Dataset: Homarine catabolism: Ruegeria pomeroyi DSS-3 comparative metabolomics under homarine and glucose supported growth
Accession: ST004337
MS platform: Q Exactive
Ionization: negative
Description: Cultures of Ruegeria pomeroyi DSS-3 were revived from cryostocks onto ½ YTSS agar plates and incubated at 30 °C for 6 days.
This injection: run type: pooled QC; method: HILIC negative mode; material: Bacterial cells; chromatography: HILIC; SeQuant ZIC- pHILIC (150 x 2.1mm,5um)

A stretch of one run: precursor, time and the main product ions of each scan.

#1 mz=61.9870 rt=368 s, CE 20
mz[61.9952]=20
mz[61.9871]=100

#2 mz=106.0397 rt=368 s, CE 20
mz[106.0399]=100
mz[87.8615]=1
mz[79.0289]=1
mz[65.0133]=21
mz[64.0181]=14

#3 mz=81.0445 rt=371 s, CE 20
mz[81.0446]=100
mz[65.0133]=36
mz[64.8896]=1
mz[64.0180]=8

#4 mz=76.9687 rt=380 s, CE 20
mz[76.9688]=100
mz[59.9661]=4

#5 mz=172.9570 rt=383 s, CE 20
mz[172.9571]=11
mz[154.9464]=100

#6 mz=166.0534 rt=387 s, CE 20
mz[166.0535]=100
mz[123.9294]=1
mz[80.9639]=2
mz[79.9561]=24

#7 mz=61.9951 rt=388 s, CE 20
mz[61.9952]=19
mz[61.9871]=100

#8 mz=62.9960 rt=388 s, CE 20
mz[62.9961]=100
mz[61.0379]=1

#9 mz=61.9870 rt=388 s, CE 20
mz[61.9952]=18
mz[61.9871]=100

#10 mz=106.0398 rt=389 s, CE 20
mz[106.0398]=100
mz[93.0711]=1
mz[79.0291]=1
mz[71.9052]=1
mz[65.0133]=19
mz[64.0181]=16

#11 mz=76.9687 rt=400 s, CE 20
mz[76.9688]=100
mz[59.9661]=4

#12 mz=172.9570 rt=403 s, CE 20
mz[172.9571]=11
mz[154.9464]=100

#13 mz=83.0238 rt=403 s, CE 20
mz[83.0238]=100
mz[68.0003]=3
mz[55.9314]=2

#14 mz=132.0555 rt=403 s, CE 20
mz[132.0555]=86
mz[123.9082]=29
mz[91.0289]=100
mz[77.0133]=37
mz[67.0289]=80
mz[55.0181]=27
mz[54.9476]=26

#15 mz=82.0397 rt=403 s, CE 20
mz[82.0398]=100
mz[65.9972]=31

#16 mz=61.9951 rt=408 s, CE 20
mz[61.9871]=100

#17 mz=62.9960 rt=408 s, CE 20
mz[62.9961]=100
mz[57.0459]=1

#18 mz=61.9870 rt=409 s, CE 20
mz[61.9952]=15
mz[61.9871]=100

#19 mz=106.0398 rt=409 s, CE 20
mz[106.0398]=100
mz[65.0133]=19
mz[64.9251]=1
mz[64.0181]=14

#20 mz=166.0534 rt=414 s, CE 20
mz[166.0535]=100
mz[80.9640]=3
mz[79.9561]=26

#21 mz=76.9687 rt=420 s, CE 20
mz[76.9688]=100
mz[59.9661]=4

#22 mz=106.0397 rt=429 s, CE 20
mz[106.0399]=100
mz[79.0290]=1
mz[65.0368]=1
mz[65.0133]=20
mz[64.9646]=1
mz[64.0180]=15

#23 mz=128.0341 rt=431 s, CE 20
mz[128.0342]=100
mz[96.9824]=2
mz[82.0285]=2
mz[79.9561]=3
mz[70.9483]=2
mz[63.0023]=2

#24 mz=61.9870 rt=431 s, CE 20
mz[61.9871]=100

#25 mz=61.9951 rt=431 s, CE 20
mz[61.9871]=100

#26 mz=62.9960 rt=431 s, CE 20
mz[62.9961]=100
mz[57.5196]=1
mz[53.9754]=1

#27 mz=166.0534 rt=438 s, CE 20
mz[166.0535]=100
mz[123.8705]=1
mz[123.8464]=1
mz[80.9639]=3
mz[79.9561]=25

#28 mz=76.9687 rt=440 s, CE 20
mz[76.9688]=100
mz[59.9661]=4

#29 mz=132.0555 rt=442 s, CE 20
mz[132.0556]=77
mz[91.0288]=100
mz[81.0445]=34
mz[77.0132]=26
mz[76.0897]=21
mz[73.0805]=23
mz[67.0289]=61

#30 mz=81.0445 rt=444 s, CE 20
mz[81.0446]=100
mz[65.0133]=34
mz[64.0180]=9

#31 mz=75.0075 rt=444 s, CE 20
mz[75.0075]=100
mz[70.3339]=8
mz[63.8567]=9
mz[63.3522]=7
mz[59.9661]=18
mz[51.9741]=8

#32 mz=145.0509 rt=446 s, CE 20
mz[145.0510]=45
mz[118.0400]=100
mz[77.0132]=12
mz[74.9510]=5

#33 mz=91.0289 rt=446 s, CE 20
mz[91.0289]=79
mz[78.0622]=6
mz[74.9895]=100
mz[72.0114]=6
mz[64.0181]=13
mz[59.9660]=10
mz[50.0024]=23

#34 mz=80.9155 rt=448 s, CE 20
mz[80.9156]=100
mz[65.0133]=2
mz[64.0180]=1

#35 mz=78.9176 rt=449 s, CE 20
mz[78.9729]=1
mz[78.9656]=5
mz[78.9176]=100

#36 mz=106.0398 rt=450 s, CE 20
mz[106.0399]=100
mz[65.0133]=20
mz[64.0181]=20

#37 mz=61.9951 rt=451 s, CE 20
mz[61.9952]=25
mz[61.9871]=100

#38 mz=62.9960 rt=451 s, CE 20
mz[62.9961]=100
mz[57.0588]=1

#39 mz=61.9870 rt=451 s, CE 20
mz[61.9952]=26
mz[61.9872]=100

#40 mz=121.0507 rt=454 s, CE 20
mz[121.0509]=100
mz[88.9865]=50
mz[80.9156]=54
mz[52.0299]=46
mz[50.0593]=50

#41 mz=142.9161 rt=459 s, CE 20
mz[123.9416]=94
mz[123.8949]=88
mz[123.8719]=98
mz[75.0803]=91
mz[71.0530]=100
mz[68.0292]=91
mz[62.9395]=74
mz[61.0024]=76

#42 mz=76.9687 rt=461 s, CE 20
mz[76.9688]=100
mz[59.9661]=4

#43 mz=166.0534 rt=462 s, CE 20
mz[166.0535]=100
mz[123.9170]=1
mz[80.9638]=2
mz[79.9561]=23

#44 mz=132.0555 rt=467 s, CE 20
mz[132.0555]=69
mz[123.8738]=14
mz[108.1319]=12
mz[105.0443]=27
mz[91.0289]=100
mz[87.1081]=13
mz[81.0446]=23
mz[67.0289]=73
mz[61.8915]=16
mz[55.9459]=11

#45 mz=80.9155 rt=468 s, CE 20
mz[80.9155]=100

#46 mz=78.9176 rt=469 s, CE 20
mz[78.9176]=100

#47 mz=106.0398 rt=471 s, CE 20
mz[106.0398]=100
mz[65.0132]=19
mz[64.0180]=14
mz[62.0531]=1
mz[62.0068]=1

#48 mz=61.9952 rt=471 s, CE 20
mz[61.9952]=49
mz[61.9871]=100
mz[60.9919]=1

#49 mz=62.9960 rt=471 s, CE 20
mz[62.9961]=100

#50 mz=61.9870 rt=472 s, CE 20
mz[61.9952]=47
mz[61.9871]=100
mz[60.9920]=1

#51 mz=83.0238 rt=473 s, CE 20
mz[83.0238]=100
mz[75.2167]=2
mz[70.6627]=2
mz[64.7704]=2
mz[63.1659]=2
mz[57.4319]=2
mz[52.7631]=2
mz[52.3639]=2
mz[52.0692]=2

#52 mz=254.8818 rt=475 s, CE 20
mz[123.9439]=2
mz[80.9156]=100
mz[78.9177]=9
mz[71.0498]=2

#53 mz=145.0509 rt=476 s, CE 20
mz[145.0509]=63
mz[123.9215]=44
mz[123.8774]=32
mz[118.0399]=100
mz[53.0258]=21
mz[52.9533]=23

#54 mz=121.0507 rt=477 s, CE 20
mz[121.0508]=100
mz[104.1978]=33
mz[88.2531]=42
mz[83.2718]=35
mz[80.9156]=52
mz[67.5930]=35
mz[55.0178]=35
mz[52.2386]=32
mz[51.7036]=34

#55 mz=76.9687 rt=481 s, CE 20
mz[76.9688]=100
mz[59.9661]=3

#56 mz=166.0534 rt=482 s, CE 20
mz[166.0535]=100
mz[123.9220]=1
mz[123.8773]=1
mz[80.9639]=3
mz[79.9561]=23

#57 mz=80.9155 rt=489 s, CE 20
mz[81.0445]=1
mz[80.9156]=100

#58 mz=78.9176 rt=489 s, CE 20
mz[78.9656]=1
mz[78.9176]=100

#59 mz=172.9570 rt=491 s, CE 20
mz[172.9571]=11
mz[154.9464]=100

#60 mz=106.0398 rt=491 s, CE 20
mz[106.0398]=100
mz[98.0630]=2
mz[80.9519]=2
mz[79.9971]=2
mz[67.0736]=2
mz[65.0133]=20
mz[64.9534]=2
mz[64.0180]=15
mz[57.0040]=2
mz[51.9568]=1
